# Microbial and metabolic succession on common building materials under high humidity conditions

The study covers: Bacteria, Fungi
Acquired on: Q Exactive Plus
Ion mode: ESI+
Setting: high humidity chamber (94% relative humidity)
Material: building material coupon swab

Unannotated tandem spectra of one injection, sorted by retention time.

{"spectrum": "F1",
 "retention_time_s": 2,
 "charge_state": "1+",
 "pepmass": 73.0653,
 "data": {"73.0652": 100, "55.0548": 53, "63.3866": 17, "55.5874": 16}}

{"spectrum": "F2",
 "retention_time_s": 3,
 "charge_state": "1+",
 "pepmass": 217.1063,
 "data": {"69.0705": 100, "217.1055": 88, "155.0699": 86, "173.0806": 80, "111.1170": 56, "111.0442": 50, "176.9843": 28, "89.0601": 20, "132.9943": 16, "83.0497": 15, "55.0549": 10, "158.9741": 9, "131.0016": 9, "130.9791": 9, "148.9894": 9, "129.0547": 9, "199.0968": 5, "101.0601": 5}}

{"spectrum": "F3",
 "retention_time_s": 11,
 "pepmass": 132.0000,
 "data": {"72.9377": 100, "113.9638": 69, "90.9481": 24, "73.0654": 9, "60.0452": 5}}

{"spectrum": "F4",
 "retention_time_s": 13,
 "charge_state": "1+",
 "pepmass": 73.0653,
 "data": {"73.0653": 100, "55.0550": 60, "56.0501": 9, "58.1660": 5, "61.7857": 4, "50.8285": 4, "71.0557": 4}}

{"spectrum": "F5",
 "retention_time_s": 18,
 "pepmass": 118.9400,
 "data": {"91.0545": 100, "78.9974": 31, "102.0132": 28, "97.0078": 27, "72.9377": 25, "58.0659": 24, "90.9481": 19, "56.9428": 10, "118.9421": 9, "59.0735": 9, "56.9654": 5, "100.1122": 4}}

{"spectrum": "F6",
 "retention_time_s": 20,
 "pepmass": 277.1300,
 "data": {"157.0492": 100, "115.0389": 20, "129.0180": 19, "133.0494": 12, "253.8807": 5, "158.0527": 5, "105.0184": 5, "114.0915": 4}}

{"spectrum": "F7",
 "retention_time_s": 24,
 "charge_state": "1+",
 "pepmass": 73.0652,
 "data": {"73.0654": 100, "55.0550": 60, "56.0501": 11, "64.0586": 5, "60.2620": 5, "57.5889": 5, "58.1535": 5, "50.1772": 4, "54.1804": 4}}

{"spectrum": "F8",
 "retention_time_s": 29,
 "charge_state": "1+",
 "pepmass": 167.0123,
 "data": {"84.9602": 100, "149.0232": 20, "73.0654": 12, "102.9704": 7, "111.0206": 6, "125.9860": 6, "89.0601": 5, "149.0452": 4, "107.0857": 4}}

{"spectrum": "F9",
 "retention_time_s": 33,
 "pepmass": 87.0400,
 "data": {"56.9656": 100, "70.0655": 48, "59.0498": 44, "79.0181": 12}}

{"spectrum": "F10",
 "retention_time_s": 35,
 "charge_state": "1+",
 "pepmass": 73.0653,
 "data": {"73.0653": 100, "55.0551": 54, "56.0502": 12, "53.0392": 7, "67.3973": 6, "51.7318": 6}}

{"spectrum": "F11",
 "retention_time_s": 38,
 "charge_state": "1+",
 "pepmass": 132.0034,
 "data": {"72.9376": 100, "113.9637": 72, "90.9481": 22, "73.0653": 12, "60.0452": 7, "115.9641": 6, "88.0047": 6, "105.0701": 5, "97.0096": 4, "89.0024": 4}}

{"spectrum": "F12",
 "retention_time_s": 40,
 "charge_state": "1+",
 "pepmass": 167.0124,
 "data": {"84.9602": 100, "149.0232": 17, "73.0653": 13, "149.0443": 7, "102.9706": 7, "111.0205": 6, "125.9860": 5, "149.1328": 4, "121.1014": 4, "107.0859": 4, "105.0338": 4}}

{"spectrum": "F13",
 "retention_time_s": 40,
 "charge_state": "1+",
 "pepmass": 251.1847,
 "data": {"149.0230": 100, "59.0498": 21, "120.0570": 13, "214.9175": 12, "232.9286": 7, "194.9407": 6, "186.9225": 5}}

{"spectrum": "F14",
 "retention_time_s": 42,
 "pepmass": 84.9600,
 "data": {"56.9655": 100, "84.9600": 44, "67.0170": 15, "67.0548": 13, "69.0342": 7}}

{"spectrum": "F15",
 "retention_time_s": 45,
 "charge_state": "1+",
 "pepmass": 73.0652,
 "data": {"73.0653": 100, "55.0549": 82, "56.0500": 13, "68.2657": 7, "58.9361": 6}}

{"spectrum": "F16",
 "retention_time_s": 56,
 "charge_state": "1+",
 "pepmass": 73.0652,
 "data": {"73.0654": 100, "55.0549": 53, "56.0501": 8, "64.9317": 7, "67.6305": 7, "56.2264": 6, "55.4951": 6}}

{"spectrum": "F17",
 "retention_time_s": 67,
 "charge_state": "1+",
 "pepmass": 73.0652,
 "data": {"73.0654": 100, "56.9655": 91, "55.0550": 70, "56.0502": 15, "57.3818": 6, "60.4880": 6, "60.2612": 5, "50.7748": 5, "51.4958": 4}}

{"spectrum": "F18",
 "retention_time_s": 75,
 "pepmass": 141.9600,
 "data": {"82.0142": 100, "100.0245": 79, "112.0506": 30, "113.9637": 23, "83.0148": 20, "101.0253": 16, "84.0118": 13, "88.9529": 12, "102.0223": 9, "118.0350": 8, "72.9377": 6}}

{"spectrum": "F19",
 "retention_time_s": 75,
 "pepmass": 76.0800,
 "data": {"58.0658": 100, "76.0762": 35, "59.0736": 34, "56.9655": 15}}

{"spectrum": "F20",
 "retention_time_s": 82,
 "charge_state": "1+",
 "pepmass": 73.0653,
 "data": {"56.9655": 100, "73.0653": 67, "55.0549": 42, "58.0659": 20, "56.0501": 19, "69.2581": 9, "52.5454": 8, "69.4898": 8, "66.9438": 8}}

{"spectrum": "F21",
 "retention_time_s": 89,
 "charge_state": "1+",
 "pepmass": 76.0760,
 "data": {"58.0658": 100, "76.0762": 35, "59.0736": 34}}

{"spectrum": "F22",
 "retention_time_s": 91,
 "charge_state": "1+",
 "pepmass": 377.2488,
 "data": {"260.1705": 100, "259.1870": 25, "243.1444": 20, "217.1653": 19, "241.1763": 17, "261.1738": 9, "194.0703": 6}}

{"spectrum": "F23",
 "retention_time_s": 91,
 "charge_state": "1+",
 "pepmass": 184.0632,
 "data": {"104.1071": 100, "184.0613": 93, "69.0340": 19, "86.0968": 16, "124.9996": 8, "83.0496": 5, "60.0814": 4, "85.0287": 4}}

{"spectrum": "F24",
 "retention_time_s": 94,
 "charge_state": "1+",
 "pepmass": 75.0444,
 "data": {"58.0658": 100, "59.0736": 36, "57.0342": 26}}

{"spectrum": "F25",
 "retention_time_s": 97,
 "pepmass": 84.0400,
 "data": {"56.0502": 100}}

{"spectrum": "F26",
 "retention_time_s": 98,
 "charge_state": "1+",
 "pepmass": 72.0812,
 "data": {"72.0813": 100, "55.0550": 59, "57.0580": 26, "56.0501": 10, "53.0392": 3, "55.0185": 3}}

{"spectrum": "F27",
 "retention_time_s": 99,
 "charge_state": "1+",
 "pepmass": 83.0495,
 "data": {"83.0496": 100, "55.0550": 27, "56.0502": 4, "53.0393": 3}}

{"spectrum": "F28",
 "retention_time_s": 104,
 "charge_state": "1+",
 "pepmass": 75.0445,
 "data": {"58.0658": 100, "59.0736": 34, "57.0342": 33, "75.0445": 5}}

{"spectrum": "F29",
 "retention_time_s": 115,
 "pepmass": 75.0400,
 "data": {"58.0659": 100, "57.0342": 70, "59.0737": 36, "56.9654": 5}}

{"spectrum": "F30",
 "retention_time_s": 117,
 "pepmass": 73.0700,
 "data": {"55.0550": 100, "56.0502": 19, "53.4177": 9}}

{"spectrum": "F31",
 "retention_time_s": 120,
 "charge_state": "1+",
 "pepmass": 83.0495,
 "data": {"83.0496": 100, "55.0550": 26, "53.0392": 3, "56.0501": 3}}

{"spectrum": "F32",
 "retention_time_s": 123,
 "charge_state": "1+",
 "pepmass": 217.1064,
 "data": {"69.0704": 100, "217.1054": 95, "173.0805": 88, "155.0699": 87, "111.1169": 68, "111.0442": 47, "83.0495": 24, "89.0600": 20, "129.0700": 14, "98.9845": 11, "172.0969": 11, "199.0966": 10, "101.0600": 10, "72.0812": 5, "149.0118": 5, "129.0550": 5, "55.0549": 5, "83.0860": 5}}

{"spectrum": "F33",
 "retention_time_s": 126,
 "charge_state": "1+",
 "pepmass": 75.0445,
 "data": {"58.0659": 100, "57.0342": 67, "59.0737": 32, "56.9653": 11, "75.0444": 11}}

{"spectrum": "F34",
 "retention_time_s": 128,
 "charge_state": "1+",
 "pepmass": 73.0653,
 "data": {"73.0652": 100, "55.0549": 69, "56.0501": 11}}

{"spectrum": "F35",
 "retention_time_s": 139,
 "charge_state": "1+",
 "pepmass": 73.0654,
 "data": {"73.0653": 100, "55.0549": 84, "56.0502": 17, "68.8177": 7, "55.0185": 6}}

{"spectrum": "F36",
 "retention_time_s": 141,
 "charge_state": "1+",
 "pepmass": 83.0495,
 "data": {"83.0495": 100, "55.0549": 34, "53.0392": 2, "56.0501": 2}}

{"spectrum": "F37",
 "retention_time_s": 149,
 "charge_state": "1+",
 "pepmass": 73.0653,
 "data": {"73.0654": 100, "55.0548": 53, "56.0503": 12, "56.2130": 7, "58.0421": 6}}

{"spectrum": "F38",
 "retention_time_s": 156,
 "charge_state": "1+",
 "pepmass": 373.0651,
 "data": {"98.9843": 100, "127.0152": 60, "201.0513": 16, "73.0475": 14, "173.0208": 10}}

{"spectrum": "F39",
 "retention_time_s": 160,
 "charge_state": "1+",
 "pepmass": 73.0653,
 "data": {"73.0652": 100, "55.0549": 82, "58.2878": 15, "61.3889": 12, "62.6931": 10}}

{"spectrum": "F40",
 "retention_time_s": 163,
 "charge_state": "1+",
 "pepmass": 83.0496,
 "data": {"83.0496": 100, "55.0549": 34, "56.0502": 3, "80.0102": 2, "53.0390": 2}}

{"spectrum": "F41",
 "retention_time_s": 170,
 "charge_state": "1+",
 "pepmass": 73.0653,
 "data": {"73.0654": 100, "55.0549": 60, "56.0501": 21, "53.0028": 5}}

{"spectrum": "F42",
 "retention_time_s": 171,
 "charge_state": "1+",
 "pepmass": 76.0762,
 "data": {"58.0658": 100, "56.9655": 53, "59.0737": 34, "76.0761": 31}}

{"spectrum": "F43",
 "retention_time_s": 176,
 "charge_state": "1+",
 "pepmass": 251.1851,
 "data": {"149.0230": 100, "59.0496": 21, "120.0571": 16, "150.0262": 6, "98.9846": 5, "135.0228": 4, "101.0598": 4}}

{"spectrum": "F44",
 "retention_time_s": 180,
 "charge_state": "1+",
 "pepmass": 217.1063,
 "data": {"155.0699": 100, "69.0705": 99, "217.1054": 90, "173.0806": 87, "111.1170": 62, "111.0442": 57, "129.0698": 19, "83.0495": 17, "98.9843": 13, "170.9140": 12, "131.0014": 12, "89.0605": 9, "177.0070": 7, "101.0600": 7, "129.0548": 6, "55.0548": 6, "188.9241": 5, "176.9839": 5}}

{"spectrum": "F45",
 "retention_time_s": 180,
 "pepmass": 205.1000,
 "data": {"188.0702": 100, "146.0598": 38, "149.0230": 36, "189.0738": 8, "144.0802": 5, "87.0444": 5, "159.0921": 4, "163.9399": 4}}

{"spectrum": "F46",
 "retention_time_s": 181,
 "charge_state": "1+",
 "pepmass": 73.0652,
 "data": {"73.0654": 100, "55.0550": 61, "56.0502": 13, "56.7136": 6, "51.6881": 6, "54.9336": 6, "57.0849": 5, "57.4219": 4}}

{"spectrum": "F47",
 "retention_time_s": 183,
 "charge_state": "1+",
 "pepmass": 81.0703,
 "data": {"81.0703": 100, "79.0546": 72, "53.0392": 7, "72.9162": 6, "72.8866": 6}}

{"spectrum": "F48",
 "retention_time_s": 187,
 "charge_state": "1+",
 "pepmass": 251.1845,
 "data": {"149.0231": 100, "59.0499": 22, "120.0569": 21, "98.9846": 5, "162.0998": 5, "177.0552": 4, "233.1908": 4}}

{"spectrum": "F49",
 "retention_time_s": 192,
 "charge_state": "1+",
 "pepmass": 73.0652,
 "data": {"73.0653": 100, "55.0549": 67, "56.0501": 11, "50.3746": 5, "53.8546": 5, "51.5922": 4}}

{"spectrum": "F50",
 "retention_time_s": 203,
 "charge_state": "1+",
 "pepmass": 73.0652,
 "data": {"73.0654": 100, "55.0550": 72, "56.9655": 10, "56.0502": 7, "53.9515": 6, "60.0979": 5, "55.9352": 5}}

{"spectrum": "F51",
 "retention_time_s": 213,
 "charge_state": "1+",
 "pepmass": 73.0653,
 "data": {"73.0654": 100, "55.0549": 66, "56.0501": 14, "56.9655": 8, "50.6373": 7, "53.0025": 6, "59.8432": 6, "53.4199": 5, "63.8177": 5, "57.8707": 5}}

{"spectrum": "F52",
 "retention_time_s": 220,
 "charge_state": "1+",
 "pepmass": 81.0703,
 "data": {"81.0703": 100, "79.0548": 70, "53.0393": 10}}

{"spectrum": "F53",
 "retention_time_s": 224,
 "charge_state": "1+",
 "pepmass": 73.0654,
 "data": {"73.0654": 100, "55.0550": 58, "56.0502": 11, "66.1188": 4, "54.6042": 4, "56.0580": 4}}

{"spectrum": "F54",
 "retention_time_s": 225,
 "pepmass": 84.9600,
 "data": {"56.9656": 100, "84.9602": 35, "67.0171": 20, "67.0548": 13, "79.9186": 9}}

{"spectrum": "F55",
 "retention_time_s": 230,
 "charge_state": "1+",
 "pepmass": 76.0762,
 "data": {"56.9656": 100, "58.0658": 78, "59.0736": 25, "76.0762": 13, "74.0067": 7, "68.6428": 6, "59.1655": 5, "56.8274": 5}}

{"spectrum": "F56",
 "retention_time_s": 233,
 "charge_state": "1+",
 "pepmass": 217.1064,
 "data": {"69.0704": 100, "155.0698": 76, "173.0804": 73, "217.1055": 72, "111.1168": 66, "111.0441": 45, "89.0600": 18, "176.9844": 12, "83.0496": 11, "101.0601": 10, "131.0019": 9, "129.0705": 8, "130.9789": 8, "177.0076": 7, "55.0549": 5, "199.0962": 5, "132.9942": 4, "83.0860": 4}}

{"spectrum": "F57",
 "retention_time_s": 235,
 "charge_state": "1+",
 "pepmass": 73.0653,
 "data": {"73.0653": 100, "55.0550": 63, "56.0501": 12, "68.0463": 6, "63.1118": 5, "60.8142": 5}}

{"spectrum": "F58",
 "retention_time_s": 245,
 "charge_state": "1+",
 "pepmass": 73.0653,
 "data": {"73.0652": 100, "55.0550": 80, "56.9657": 9}}

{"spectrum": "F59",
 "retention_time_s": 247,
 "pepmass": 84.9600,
 "data": {"56.9655": 100, "67.0547": 14, "84.9602": 14, "67.0172": 12, "57.0340": 11}}

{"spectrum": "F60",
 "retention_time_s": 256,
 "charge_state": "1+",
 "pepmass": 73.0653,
 "data": {"73.0654": 100, "55.0550": 80, "56.0502": 12, "56.9655": 7, "53.0028": 5, "63.7283": 5, "52.0957": 5, "66.7789": 4, "51.7823": 4}}

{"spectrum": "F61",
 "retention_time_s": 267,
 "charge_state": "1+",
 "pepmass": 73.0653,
 "data": {"73.0653": 100, "55.0549": 46, "56.0501": 9, "50.6369": 7, "64.8649": 7, "50.7298": 7, "62.7399": 6, "65.0717": 6, "63.4806": 6}}

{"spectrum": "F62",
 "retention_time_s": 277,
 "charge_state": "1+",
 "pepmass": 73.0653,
 "data": {"73.0654": 100, "55.0550": 63, "56.0502": 11, "56.9655": 10, "50.6365": 6}}

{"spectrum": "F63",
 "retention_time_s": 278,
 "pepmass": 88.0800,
 "data": {"88.0761": 100, "61.0291": 86, "56.9655": 64, "70.0658": 11, "72.0450": 10}}

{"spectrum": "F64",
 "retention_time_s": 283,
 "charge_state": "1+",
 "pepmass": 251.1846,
 "data": {"149.0230": 100, "59.0497": 18, "120.0572": 14, "214.9171": 9, "98.9844": 6, "232.9276": 5}}

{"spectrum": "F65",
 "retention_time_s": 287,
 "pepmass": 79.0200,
 "data": {"79.0217": 100, "56.9655": 81, "63.9983": 63, "61.0112": 15, "61.0291": 15, "67.5104": 11, "71.5658": 9, "74.7261": 8, "70.2987": 8}}

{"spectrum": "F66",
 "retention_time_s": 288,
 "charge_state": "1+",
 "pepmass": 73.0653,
 "data": {"73.0653": 100, "55.0549": 73, "56.0502": 16, "68.2580": 8, "52.9905": 7, "51.1954": 6}}

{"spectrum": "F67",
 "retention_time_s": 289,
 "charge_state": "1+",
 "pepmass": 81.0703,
 "data": {"81.0703": 100, "79.0546": 80, "53.0393": 7, "70.0764": 5}}

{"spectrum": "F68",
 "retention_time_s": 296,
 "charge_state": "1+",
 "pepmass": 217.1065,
 "data": {"69.0704": 100, "155.0699": 80, "173.0806": 77, "217.1054": 73, "111.1169": 65, "111.0441": 37, "176.9846": 19, "83.0494": 14, "131.0010": 14, "89.0600": 13, "101.0598": 7, "83.0860": 7, "55.0549": 7, "129.0542": 6, "129.0698": 6, "158.9736": 5, "149.0120": 5, "177.0066": 4}}

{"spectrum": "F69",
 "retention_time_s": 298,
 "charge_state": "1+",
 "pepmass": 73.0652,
 "data": {"73.0653": 100, "55.0549": 86, "56.0502": 21, "69.0149": 7}}

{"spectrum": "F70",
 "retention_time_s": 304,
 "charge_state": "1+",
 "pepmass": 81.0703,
 "data": {"81.0703": 100, "79.0547": 69, "58.9745": 6, "53.0392": 6}}

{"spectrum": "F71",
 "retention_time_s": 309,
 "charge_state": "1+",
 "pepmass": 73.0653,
 "data": {"73.0654": 100, "55.0550": 71, "56.0501": 13, "53.4154": 6, "53.6323": 5}}

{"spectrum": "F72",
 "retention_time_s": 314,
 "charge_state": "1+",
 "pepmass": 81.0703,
 "data": {"81.0704": 100, "79.0547": 62, "53.0391": 8}}

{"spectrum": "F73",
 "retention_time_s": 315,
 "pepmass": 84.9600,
 "data": {"56.9654": 100, "84.9601": 38, "67.0547": 12, "67.0172": 10, "57.0341": 7}}

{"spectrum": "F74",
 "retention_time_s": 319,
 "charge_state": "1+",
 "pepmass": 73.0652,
 "data": {"73.0654": 100, "55.0550": 60, "56.0502": 11, "56.9653": 6, "58.0419": 6, "70.2544": 5, "61.0082": 5, "70.2694": 5, "71.0518": 5, "63.8423": 4}}
